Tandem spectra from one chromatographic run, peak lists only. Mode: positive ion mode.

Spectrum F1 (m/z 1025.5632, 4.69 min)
183.1491	7
198.1221	6
211.1428	6
226.1179	56
227.1202	6
248.1220	5
323.1709	8
327.1676	7
328.1511	9
345.1769	100
346.1802	17
408.2629	5
436.2533	27
437.2601	7
555.3097	8
697.3661	5
780.4250	8
936.4813	5

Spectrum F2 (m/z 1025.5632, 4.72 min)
183.1492	10
198.1222	9
211.1435	5
226.1183	52
227.1210	8
230.1129	6
248.1251	6
323.1712	5
327.1674	9
328.1512	6
345.1769	100
346.1790	17
408.2576	5
436.2547	23
437.2551	6
555.3110	8
697.3699	6
780.4276	9

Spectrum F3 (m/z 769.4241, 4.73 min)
115.0876	24
183.1475	41
198.1213	31
211.1427	52
213.0872	13
226.1193	100
227.1254	15
245.1273	13
248.1256	15
260.1096	21
323.1689	13
327.1656	15
328.1514	16
345.1756	74
346.1805	20
436.2569	31
452.2906	14
470.2437	24

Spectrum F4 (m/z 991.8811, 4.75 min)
183.1479	14
198.1230	9
211.1440	10
226.1183	60
227.1213	7
244.1298	12
323.1719	8
327.1660	9
328.1498	7
345.1769	100
346.1775	18
408.2610	7
436.2532	28
437.2582	7
555.3137	10
598.2991	7
780.4244	12
835.4294	6

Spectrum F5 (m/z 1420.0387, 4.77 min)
138.0564	30
183.1493	56
211.1421	33
213.1583	39
226.1186	52
310.2118	100
354.1726	51
383.2047	36
423.2995	37
453.2467	57
454.2398	46
552.3090	41
553.3134	51
813.4246	41
876.5347	32
974.5966	32
975.5986	27
1420.0515	38

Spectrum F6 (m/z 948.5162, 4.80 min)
110.0701	16
183.1486	26
185.0909	25
211.1437	35
217.1333	19
226.1176	32
242.1146	13
245.1274	21
268.1291	100
286.1383	82
326.2052	25
339.2016	16
371.2292	37
381.2114	47
399.2220	41
507.2226	33
508.2279	13
948.5135	32

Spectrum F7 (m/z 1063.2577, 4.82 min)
138.0532	8
183.1522	11
198.1227	13
211.1445	27
226.1174	100
245.1254	8
274.0876	8
323.1710	9
327.1660	16
345.1786	79
346.1831	11
356.1923	8
436.2579	29
437.2613	11
458.2624	39
459.2645	8
555.3152	8
668.3938	10

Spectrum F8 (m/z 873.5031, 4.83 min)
101.0717	14
132.1018	5
181.0963	4
183.1490	14
185.0926	4
209.0909	4
211.1443	12
226.1197	12
226.1511	4
229.1538	100
230.1571	15
339.2013	7
340.1895	5
341.1459	17
426.2340	4
452.2826	6
454.2313	9
807.9296	4

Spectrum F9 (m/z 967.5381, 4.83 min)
183.1486	29
198.1242	21
211.1432	26
226.1193	71
227.1209	13
323.1707	9
341.1459	17
345.1766	100
346.1807	22
408.2579	11
436.2536	39
437.2598	10
454.2265	13
470.2435	11
555.3124	13
598.3000	8
697.3652	10
780.4258	18

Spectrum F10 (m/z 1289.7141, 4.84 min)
168.0628	7
183.1454	7
198.1228	8
211.1450	6
226.1190	42
274.0919	8
328.1533	7
341.1423	8
345.1762	100
346.1809	16
347.1904	7
436.2583	19
470.2373	6
555.3109	22
556.3110	6
780.4277	23
781.4200	15
1289.6984	13

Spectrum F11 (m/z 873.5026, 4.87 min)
101.0703	18
115.0874	9
120.0826	10
138.0558	8
183.1470	22
184.1530	8
209.0891	8
211.1434	21
217.1309	9
226.1164	15
227.1184	15
229.1549	100
230.1582	8
339.2032	19
340.1875	15
341.1441	15
421.2805	8
452.2850	8

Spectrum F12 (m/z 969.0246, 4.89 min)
169.0943	28
183.1500	82
201.1234	48
211.1435	84
226.1190	100
229.1180	75
233.1279	35
244.1658	81
326.1731	57
340.1645	32
340.1850	35
410.2393	24
436.2540	25
453.2407	26
578.2963	25
584.3061	55
584.8072	24
682.3607	25

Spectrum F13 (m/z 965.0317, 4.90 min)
183.1478	86
198.1241	15
201.1224	20
211.1426	44
226.1169	100
227.0990	17
229.1197	46
244.1636	15
318.1447	17
326.1677	33
340.1598	23
345.1777	21
410.2380	25
439.2506	20
453.2388	26
578.2960	27
584.3042	25
584.8065	15

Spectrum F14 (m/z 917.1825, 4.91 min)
101.0719	14
183.1485	56
211.1438	61
212.1456	7
226.1185	25
226.1521	7
242.1477	9
263.1417	22
324.2271	10
339.2036	10
341.1450	30
360.1934	100
361.1964	19
421.2794	9
452.2853	15
454.2270	16
488.2529	8
662.4171	7

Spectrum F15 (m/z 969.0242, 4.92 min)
169.0958	16
169.1324	18
183.1472	100
198.1263	14
201.1248	29
204.0855	15
211.1432	41
226.1187	69
227.1016	16
229.1179	39
244.1651	25
268.1637	14
326.1711	29
439.2552	16
578.3138	19
584.3103	19
699.3391	15
942.4946	21

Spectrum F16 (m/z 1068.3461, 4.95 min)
138.0541	14
183.1503	16
198.1248	20
204.0842	13
211.1422	33
226.1187	100
244.1634	19
268.1637	13
323.1703	29
341.1791	73
342.1841	17
410.2366	13
436.2560	18
453.2408	13
511.2832	12
624.3721	12
905.4896	19
906.4922	14

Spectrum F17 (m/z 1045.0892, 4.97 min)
101.0713	18
110.0694	23
116.0726	16
183.1488	35
211.1423	46
215.1136	16
226.1193	100
227.1065	34
242.1487	22
244.1288	29
314.1830	31
323.1712	26
339.2031	21
345.1788	34
436.2568	16
438.2314	36
452.2845	18
507.2166	21

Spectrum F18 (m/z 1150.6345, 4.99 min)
183.1469	10
198.1235	23
211.1442	11
226.1179	100
227.1212	11
323.1725	20
324.1659	9
341.1825	76
342.1843	20
436.2570	17
440.2478	11
511.2888	18
624.3671	10
887.4803	12
905.4811	21
906.4857	13
1059.6201	11
1060.6211	9

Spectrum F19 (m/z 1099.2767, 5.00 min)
183.1474	33
185.0916	24
204.0875	22
211.1448	46
226.1183	100
227.1036	25
245.1263	19
268.1272	73
286.1376	77
341.1814	29
353.2137	21
371.2287	27
381.2131	62
382.2148	26
399.2235	48
507.2225	27
1060.5947	25
1099.2744	33

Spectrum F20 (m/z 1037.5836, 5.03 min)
181.0974	42
183.1486	50
198.1226	22
211.1425	51
217.1349	21
226.1184	100
245.1301	17
282.1810	20
323.1717	20
339.2025	21
340.1566	17
345.1774	17
354.1754	23
436.2538	23
452.2883	20
453.2377	18
507.2198	29
624.3690	19

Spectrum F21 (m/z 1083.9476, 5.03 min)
183.1485	28
198.1220	18
211.1425	34
226.1176	59
227.1038	28
268.1651	13
282.1810	13
358.1973	100
359.2013	22
367.2311	18
410.2396	31
422.2355	15
480.3163	16
566.3235	12
578.2980	16
583.3101	50
584.3176	18
1016.5437	18

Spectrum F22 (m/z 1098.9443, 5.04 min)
183.1483	28
198.1246	26
204.0865	21
211.1443	47
226.1181	100
244.1290	95
245.1335	23
268.1303	26
286.1421	26
323.1720	24
340.1645	23
358.1986	19
399.2236	19
436.2487	28
437.2611	20
511.2839	20
624.3679	27
905.4776	20

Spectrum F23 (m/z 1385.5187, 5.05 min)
115.0864	6
183.1507	7
198.1230	7
211.1435	9
226.1181	53
314.1853	6
327.1684	9
341.1796	10
345.1762	100
346.1794	14
408.2648	6
436.2549	28
437.2599	6
555.3152	11
556.3156	6
780.4211	32
781.4287	13
1385.5104	6

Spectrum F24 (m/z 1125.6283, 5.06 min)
183.1470	18
204.0884	11
211.1439	18
226.1180	100
227.1226	14
244.1282	15
323.1694	16
327.1678	14
341.1799	55
342.1823	12
345.1740	33
436.2527	26
511.2843	19
624.3768	16
887.4750	10
905.4782	13
906.4922	9
1059.6215	12

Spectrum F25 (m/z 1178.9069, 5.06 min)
136.0773	10
183.1486	12
198.1222	12
211.1419	16
226.1186	100
227.1191	16
309.1536	10
323.1691	15
341.1802	67
342.1847	12
436.2529	23
511.2859	12
624.3688	17
887.4702	13
905.4840	17
906.4877	10
1059.6133	13
1060.6208	9

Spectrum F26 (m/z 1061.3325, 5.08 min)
169.0981	16
183.1514	38
198.1223	20
211.1423	35
226.1176	100
268.1663	27
282.1821	16
340.1607	43
410.2357	28
453.2436	39
566.3265	27
584.3079	33
677.3948	17
776.4678	16
889.5394	24
938.4868	22
938.9787	18
942.4902	16

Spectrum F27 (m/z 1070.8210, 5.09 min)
115.0856	21
169.0959	14
183.1485	42
197.1272	17
198.1234	23
211.1435	46
226.1177	100
244.1660	16
245.1273	15
323.1691	28
327.1653	14
340.1616	18
436.2510	24
598.2948	17
624.3654	25
640.3723	17
862.4733	15
905.4809	17

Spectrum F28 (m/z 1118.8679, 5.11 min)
169.1322	10
183.1481	19
187.1430	12
198.1248	8
211.1455	18
226.1187	74
227.1205	10
323.1692	13
339.2008	7
345.1753	100
346.1763	15
408.2565	9
436.2542	47
437.2505	7
555.3090	9
598.3014	15
697.3765	9
780.4220	15

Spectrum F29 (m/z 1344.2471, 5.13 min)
183.1470	6
226.1213	19
268.1297	7
286.1434	6
323.1714	18
324.1723	5
327.1660	7
341.1822	7
381.2129	7
399.2228	10
436.2537	13
438.2338	100
439.2370	25
440.2391	7
598.3039	5
624.3723	8
1059.6343	6
1060.6061	6

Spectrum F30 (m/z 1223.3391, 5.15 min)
183.1483	31
185.0918	15
197.1268	14
211.1453	54
226.1175	36
268.1271	62
278.1156	31
286.1387	42
366.1432	14
381.2099	42
399.2221	30
436.2606	27
452.2892	14
488.2533	100
489.2504	23
507.2256	21
598.2944	17
1223.3372	28

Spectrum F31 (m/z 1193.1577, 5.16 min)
183.1503	34
211.1419	28
226.1192	100
268.1275	19
286.1385	21
323.1725	15
327.1664	19
381.2150	23
399.2237	22
436.2566	40
440.2498	18
458.2599	88
459.2614	24
488.2507	19
507.2240	15
598.2968	16
668.3984	21
893.4993	23

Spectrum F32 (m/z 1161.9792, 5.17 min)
115.0865	29
169.1299	32
183.1500	47
187.1432	28
211.1450	70
226.1183	100
244.1256	28
323.1722	40
339.1962	22
345.1758	27
367.2311	25
436.2560	60
453.2470	24
470.2451	26
488.2539	76
598.2993	31
624.3636	26
697.3782	26

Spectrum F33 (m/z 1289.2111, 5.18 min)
169.0969	27
211.1414	45
226.1183	100
268.1671	61
282.1807	24
340.1628	27
367.2328	31
410.2385	44
465.2097	28
480.3177	27
566.3281	24
578.3051	23
584.3069	24
776.4600	24
911.4967	59
912.4991	29
1074.5566	44
1167.6056	28

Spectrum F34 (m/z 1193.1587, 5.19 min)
183.1498	43
211.1448	49
226.1175	100
268.1313	44
286.1386	54
381.2091	37
399.2206	46
408.2613	24
436.2508	46
440.2469	22
458.2605	66
488.2519	28
507.2303	30
598.3041	25
624.3687	40
668.3978	26
893.4980	27
1143.6422	25

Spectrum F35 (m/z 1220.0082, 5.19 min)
198.1268	14
226.1185	47
227.1035	15
244.1287	19
268.1625	14
282.1787	14
340.1622	15
358.1985	100
359.2012	17
410.2430	20
452.2101	13
453.2421	18
480.3201	14
583.3081	87
584.3102	34
776.4657	14
779.4286	15
846.4411	18

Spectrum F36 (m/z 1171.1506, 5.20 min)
115.0831	16
183.1481	27
197.1281	16
198.1235	18
211.1422	24
215.1156	15
226.1177	100
227.1203	26
323.1738	23
354.1724	15
396.2202	14
436.2505	28
437.2537	21
440.2529	16
458.2582	42
511.2854	20
624.3700	15
946.5320	15

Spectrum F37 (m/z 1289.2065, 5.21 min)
169.0988	30
183.1469	35
211.1428	44
226.1179	100
268.1648	50
340.1607	39
367.2325	53
410.2354	40
436.2567	34
453.2456	49
465.2119	30
566.3295	47
578.2920	26
682.8689	41
911.4983	50
912.5101	32
1074.5571	32
1167.6064	26

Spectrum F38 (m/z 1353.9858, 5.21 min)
211.1429	37
226.1179	61
233.1274	39
244.1656	42
268.1620	79
367.2336	58
410.2382	70
453.2432	44
465.2133	51
473.2389	60
480.3172	50
566.3290	67
578.2969	100
584.3112	43
677.3950	36
1167.6011	39
1171.6163	62
1334.6753	41

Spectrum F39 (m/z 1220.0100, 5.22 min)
183.1496	19
211.1424	20
226.1186	65
227.1018	27
244.1284	68
245.1280	19
286.1406	17
340.1703	17
358.1950	100
359.2003	18
381.2088	17
410.2365	24
436.2547	20
453.2427	18
583.3079	68
584.3128	24
676.4465	20
887.4772	16

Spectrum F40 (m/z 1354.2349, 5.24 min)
226.1193	79
244.1654	64
268.1651	61
282.1819	43
318.1439	44
367.2350	52
410.2400	75
453.2425	64
465.2124	47
473.2379	100
480.3166	52
566.3256	69
578.2947	95
682.3639	45
1167.6075	60
1171.6130	63
1172.6128	43
1334.6793	59

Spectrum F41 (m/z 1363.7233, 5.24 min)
183.1468	26
226.1191	57
244.1664	54
245.1250	20
268.1663	19
282.1787	19
323.1675	23
367.2339	46
410.2372	40
436.2587	26
437.2113	21
465.2133	19
473.2428	50
578.2977	36
584.3185	21
623.2887	39
1171.6125	28
1363.7241	100

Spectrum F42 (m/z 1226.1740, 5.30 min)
183.1496	35
204.0826	26
211.1470	37
226.1182	38
268.1615	35
337.1513	54
410.2399	47
434.2062	35
519.2929	53
547.2843	100
548.2932	28
566.3246	21
660.3640	50
661.3687	36
683.3803	33
788.4427	18
823.4348	31
846.4313	20

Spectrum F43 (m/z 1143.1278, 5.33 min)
183.1516	40
211.1461	29
226.1203	100
227.1066	28
265.1668	17
268.1687	16
325.1864	15
358.1967	62
359.2046	26
367.2309	35
410.2386	18
436.2597	28
453.2542	16
480.3195	29
583.3085	56
776.4692	16
779.4288	22
911.4994	18

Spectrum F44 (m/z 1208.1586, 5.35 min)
136.0759	17
183.1499	16
197.1278	17
211.1430	18
226.1186	59
227.1007	23
318.1478	16
340.1647	21
358.1961	100
410.2396	28
436.2532	17
453.2432	18
473.2359	23
566.3291	16
578.2933	17
583.3068	64
779.4275	15
1143.6206	16

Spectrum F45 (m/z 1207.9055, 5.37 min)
211.1455	13
226.1180	70
227.1049	18
268.1671	16
339.2406	16
340.1584	22
358.1950	100
359.1974	24
410.2385	24
453.2477	15
473.2420	15
480.3160	12
566.3310	19
583.3072	48
584.3046	15
779.4268	25
780.4297	16
1143.6195	12

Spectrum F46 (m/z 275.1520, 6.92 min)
110.9721	3
128.0614	3
131.0865	3
140.0034	3
146.0939	2
168.9400	3
171.0959	3
179.0293	2
185.8789	3
208.0904	3
231.0040	3
233.0939	2
239.1326	20
256.2623	5
257.1432	17
258.1470	6
273.1600	3
275.1532	100

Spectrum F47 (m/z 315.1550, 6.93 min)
98.9691	5
105.0307	7
126.9687	6
128.9879	5
149.0611	10
159.0105	4
205.0642	6
239.1307	29
257.1429	29
271.0984	11
275.1528	100
276.1529	11
277.1941	7
291.1310	7
293.1623	52
294.1723	5
309.1364	10
311.1748	6

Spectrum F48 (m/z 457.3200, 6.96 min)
140.0663	2
223.1502	2
239.1314	14
240.1318	3
257.1406	22
258.1484	5
275.1522	100
275.2096	2
275.2834	2
276.1535	9
277.1554	2
277.1851	7
281.9786	1
293.1631	49
294.1640	5
295.1767	2
311.1740	9
312.1766	1

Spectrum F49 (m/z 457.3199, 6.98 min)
186.1059	2
197.0833	3
239.1290	15
241.1111	3
249.1568	3
257.1433	36
258.1443	3
275.1520	100
276.1585	10
277.1774	3
281.0864	3
293.1633	49
294.1653	8
311.1829	6
312.1705	3
328.1215	3
378.0364	3
457.3233	3

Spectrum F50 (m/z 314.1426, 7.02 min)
91.0521	7
105.0341	8
106.0350	7
146.9913	6
149.0591	33
174.1827	6
183.0102	9
184.9908	6
213.0193	8
239.1330	21
254.0878	5
257.1436	21
271.0989	6
275.1513	100
276.1579	7
291.1240	7
293.1600	35
298.1649	6

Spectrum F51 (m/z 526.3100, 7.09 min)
98.9841	5
106.0488	4
109.0986	6
124.9364	6
155.0093	9
167.9785	5
173.0198	8
184.0726	32
185.0719	5
267.2677	6
341.3052	100
342.3084	22
343.3118	5
354.3000	13
421.2614	4
465.2330	49
466.2384	8
483.2496	4

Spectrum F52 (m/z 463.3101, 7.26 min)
98.9867	4
115.0346	3
181.0332	3
229.8710	2
252.9692	2
260.9799	4
271.0198	2
292.2988	3
294.1288	3
294.3150	100
295.3153	3
301.1664	3
312.3239	17
322.0168	3
392.2917	3
397.1824	2
448.3168	6
463.3067	13

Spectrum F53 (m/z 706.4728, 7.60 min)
124.9991	6
133.0852	10
149.0975	6
152.0214	6
158.9830	6
173.1148	7
184.0735	100
247.2000	10
268.9048	5
282.0154	6
291.2329	19
304.2418	6
379.0724	6
461.1504	6
478.9698	7
546.9904	6
583.0829	6
622.0289	10

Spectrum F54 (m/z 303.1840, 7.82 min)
81.0536	8
151.0102	5
172.9138	7
173.1073	5
186.1060	5
187.0553	5
196.0452	5
209.0439	5
250.8740	5
260.2399	6
265.9073	7
267.1615	6
268.1679	11
285.1758	42
303.1844	100

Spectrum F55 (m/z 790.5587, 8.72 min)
184.0742	100
185.0773	12
186.0810	2
263.2350	1
337.2815	1
341.3083	2
603.5353	14
604.5414	6
605.5474	4
606.5443	1
787.6024	1
788.6115	3

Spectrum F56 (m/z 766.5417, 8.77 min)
121.0995	8
124.1201	8
164.0090	24
184.0752	100
185.0788	31
186.0782	10
265.2547	26
339.2892	36
341.3075	15
500.3931	8
597.4869	9
603.5345	12
605.5533	14
625.5214	57
626.5309	29
627.5330	25
628.5472	11
766.5410	20

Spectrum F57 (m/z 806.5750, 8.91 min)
125.0038	12
146.9837	11
184.0742	100
185.0791	6
207.9961	12
283.9975	8
601.5261	6
623.4961	18
624.5182	8
625.5197	10
626.5129	7
626.5815	8
627.5372	8
747.4880	8
748.4888	8
749.5015	8
750.5739	8
806.5695	23

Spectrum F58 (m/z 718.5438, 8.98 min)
95.0861	9
109.1039	4
111.0771	4
113.0987	3
167.1525	4
184.0733	39
239.2346	8
265.2521	12
282.2769	10
313.2769	9
319.2624	3
337.2711	5
339.2900	8
575.5070	69
576.4999	25
577.5240	100
578.5223	45
579.5271	6

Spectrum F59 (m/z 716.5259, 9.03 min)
95.0901	6
107.0844	3
109.0958	4
121.1018	7
135.1204	4
139.1489	4
184.0713	8
239.2365	11
263.2365	11
264.2779	3
265.2502	4
282.2840	6
306.2806	12
313.2825	5
575.5070	100
576.5085	41
577.5209	71
578.5228	6

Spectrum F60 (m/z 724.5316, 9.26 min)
105.0699	9
117.0931	17
119.0871	9
121.1001	13
133.1020	15
175.1525	9
184.0728	17
203.1822	16
269.2286	9
279.2715	16
337.1046	11
339.2849	8
361.2745	100
362.2766	38
363.2758	8
364.2655	34
365.2696	12
583.5074	10

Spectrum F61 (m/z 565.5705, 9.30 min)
148.0370	2
184.0742	3
207.0997	2
233.9751	2
239.2383	3
281.2927	7
282.2794	100
283.2841	20
286.1849	2
299.3079	18
300.3097	2
309.3303	18
309.3763	2
310.3148	89
311.3136	20
327.3384	12
328.3401	3
565.5696	5

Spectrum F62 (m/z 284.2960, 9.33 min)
98.0974	8
112.1186	6
121.0670	6
133.9760	6
134.0972	7
174.8626	6
192.8740	7
202.8715	5
210.8839	9
215.8940	7
228.8958	29
235.8988	6
243.8787	7
249.8408	6
254.0274	5
266.2917	19
267.2914	5
284.2968	100

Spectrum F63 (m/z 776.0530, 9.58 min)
115.0744	15
175.1306	9
184.0745	100
185.0778	10
331.2102	10
385.2753	12
387.2907	40
389.2579	9
390.2704	9
447.2951	14
488.3198	8
505.3317	14
563.3802	11
621.4186	20
633.5777	8
731.5102	8
738.5135	11
739.4967	9

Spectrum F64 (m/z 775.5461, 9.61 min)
115.0769	7
117.0948	10
184.0750	100
184.1158	6
185.0735	6
387.2918	11
389.2467	6
447.2924	7
448.2972	10
505.3314	11
563.3782	9
622.4264	7
631.5649	6
634.5928	5
679.4679	10
680.4423	7
729.4689	6
731.5071	6

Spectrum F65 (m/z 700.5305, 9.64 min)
97.0645	6
123.1122	5
155.0107	6
184.0743	68
223.0664	5
266.2798	9
279.2712	10
285.0066	7
299.0664	8
313.2787	27
337.2721	100
338.2768	13
339.2930	32
355.0754	14
359.0242	8
364.2596	14
559.5140	6
698.4652	5

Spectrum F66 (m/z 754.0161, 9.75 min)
123.1207	32
159.1403	33
175.1309	37
184.0772	44
200.1251	35
203.1263	53
204.1281	54
233.1797	38
261.1673	45
342.2003	38
359.2037	51
361.2762	70
387.2828	30
417.2470	69
475.2856	100
591.3710	57
592.3737	37
707.4650	60

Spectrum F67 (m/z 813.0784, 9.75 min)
115.0770	6
124.9987	10
157.1236	9
175.1358	6
184.0738	100
185.0760	7
186.1288	6
215.1679	6
233.1793	13
331.2151	7
448.3094	11
505.3382	11
563.3701	7
566.4015	6
621.4133	15
674.5261	7
737.5111	8
738.5137	6

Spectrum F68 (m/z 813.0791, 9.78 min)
175.1346	11
184.0735	100
185.0795	9
186.1222	6
251.0187	6
273.1695	7
389.2500	19
447.3036	12
504.3161	6
505.3419	24
563.3757	9
621.4150	12
622.4281	7
679.4641	10
737.4904	11
738.5092	6
793.5240	7
795.5515	12

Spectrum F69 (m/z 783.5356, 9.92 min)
117.0895	6
145.0895	7
157.1171	11
175.1353	6
176.1410	6
184.0739	100
203.1277	12
233.1728	7
359.2094	7
417.2474	10
475.2907	9
533.3303	17
591.3734	11
649.4205	7
707.4525	14
763.4882	7
765.5135	9
766.4935	9

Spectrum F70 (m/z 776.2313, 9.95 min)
167.0569	12
184.0733	11
223.0640	37
225.0459	13
281.0508	12
285.0154	13
297.0854	9
299.0640	50
300.0631	17
301.0623	8
341.0195	19
355.0709	100
356.0723	34
357.0660	20
359.0290	28
371.1020	27
373.0854	10
429.0891	20

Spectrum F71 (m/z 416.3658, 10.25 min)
107.0488	2
122.0716	3
123.0801	3
137.0584	2
138.0715	3
150.0679	24
151.0757	100
152.0788	16
163.0750	3
164.0822	2
165.0878	2
173.1002	3
177.0929	5
178.0919	2
191.1071	16
192.1104	7
205.1268	4
416.3652	20

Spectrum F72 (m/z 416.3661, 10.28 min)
107.0499	3
122.0731	4
123.0797	5
135.0815	3
137.0604	3
150.0682	24
151.0753	100
152.0807	15
163.0760	3
163.1133	3
164.0840	3
165.0938	2
173.0964	2
177.0916	7
191.1067	30
192.1096	2
205.1226	5
416.3661	26

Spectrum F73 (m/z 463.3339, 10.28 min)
173.0143	2
224.0958	2
238.0749	3
239.0813	18
240.0865	2
251.0818	100
252.0858	16
253.0968	3
294.1356	3
299.0614	2
306.1467	2
322.1726	2
334.1809	2
350.2007	22
351.2058	43
352.2083	6
363.2096	15
463.3340	13

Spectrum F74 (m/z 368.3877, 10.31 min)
88.0805	6
102.0919	13
144.1475	4
158.1548	4
229.1956	4
368.3891	100

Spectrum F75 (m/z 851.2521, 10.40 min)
167.0508	13
223.0632	23
225.0456	15
281.0510	16
285.0103	25
299.0630	62
300.0584	14
301.0648	13
355.0703	100
356.0687	54
357.0689	29
359.0316	46
371.1024	23
372.1119	22
373.0951	28
429.0837	24
430.0964	13
446.1292	16

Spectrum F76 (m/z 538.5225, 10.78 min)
95.0828	3
109.0999	4
121.0736	4
187.1514	3
236.2401	7
252.2708	9
254.2618	3
256.2629	3
264.2705	100
264.3109	3
265.2697	11
282.2810	24
283.2829	13
284.2873	3
299.3094	3
305.1024	3
535.3213	3
536.3347	5

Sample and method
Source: Homo sapiens
MS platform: maXis
Run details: material: breast milk; clinical group: healthy; method: positive ESI, C18 RP-UPLC, maXis Impact, 5 uL injection; extract: methanol-water (4:1)
